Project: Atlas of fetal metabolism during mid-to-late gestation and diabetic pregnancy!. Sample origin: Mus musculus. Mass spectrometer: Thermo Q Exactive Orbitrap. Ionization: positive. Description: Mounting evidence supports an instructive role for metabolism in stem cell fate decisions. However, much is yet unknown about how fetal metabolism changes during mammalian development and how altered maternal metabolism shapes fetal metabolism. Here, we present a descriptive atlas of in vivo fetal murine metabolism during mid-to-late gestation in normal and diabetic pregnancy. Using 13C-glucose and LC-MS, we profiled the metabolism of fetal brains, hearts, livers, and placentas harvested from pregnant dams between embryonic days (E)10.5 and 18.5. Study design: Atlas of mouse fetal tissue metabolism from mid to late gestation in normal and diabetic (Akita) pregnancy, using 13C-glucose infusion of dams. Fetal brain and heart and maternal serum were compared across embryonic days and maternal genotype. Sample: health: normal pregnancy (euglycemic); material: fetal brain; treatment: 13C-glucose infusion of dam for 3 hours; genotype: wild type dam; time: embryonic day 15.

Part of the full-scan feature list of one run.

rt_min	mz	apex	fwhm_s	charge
8.23	177.0996	7.1e4	18	-
8.23	176.1277	6.2e4	18	-
8.23	270.0995	6.1e4	18	-
8.23	250.0922	5.8e4	18	-
8.23	387.1892	5.7e4	15	-
8.23	238.0912	5.6e4	18	-
8.23	328.1236	4.5e4	12	-
8.23	183.8638	3.1e4	21	-
8.23	134.0029	3.1e4	12	-
8.23	309.1281	3.1e4	12	-
8.28	378.0682	2.0e5	18	1
8.28	306.0570	1.4e5	15	-
8.28	302.0623	1.4e5	22	-
8.28	511.0947	1.2e5	18	-
8.28	400.2426	9.2e4	375	-
8.28	263.0486	8.4e4	34	-
8.28	230.1392	7.1e4	143	-
8.28	298.0954	6.5e4	25	-
8.28	248.0522	4.3e4	12	-
8.28	111.0552	4.3e4	38	-
8.28	146.9799	3.9e4	229	-
8.28	264.0387	3.8e4	12	-
8.28	156.0236	3.7e4	34	-
8.28	380.1899	3.6e4	359	-
8.28	306.0743	3.0e4	16	-
8.28	247.0917	3.0e4	22	-
8.28	422.2030	2.8e4	16	-
8.28	129.0656	2.7e4	47	-
8.28	200.0756	2.7e4	12	-
8.28	171.0954	2.3e4	25	-
8.33	195.0025	2.0e5	15	-
8.33	282.1172	1.8e5	18	-
8.33	431.0710	1.4e5	18	-
8.33	193.0572	1.1e5	15	-
8.33	359.0953	9.9e4	21	-
8.33	112.0506	9.5e4	21	-
8.33	349.1162	8.4e4	62	-
8.33	345.0331	8.1e4	12	-
8.33	134.0808	8.0e4	22	-
8.33	187.0183	7.8e4	25	-
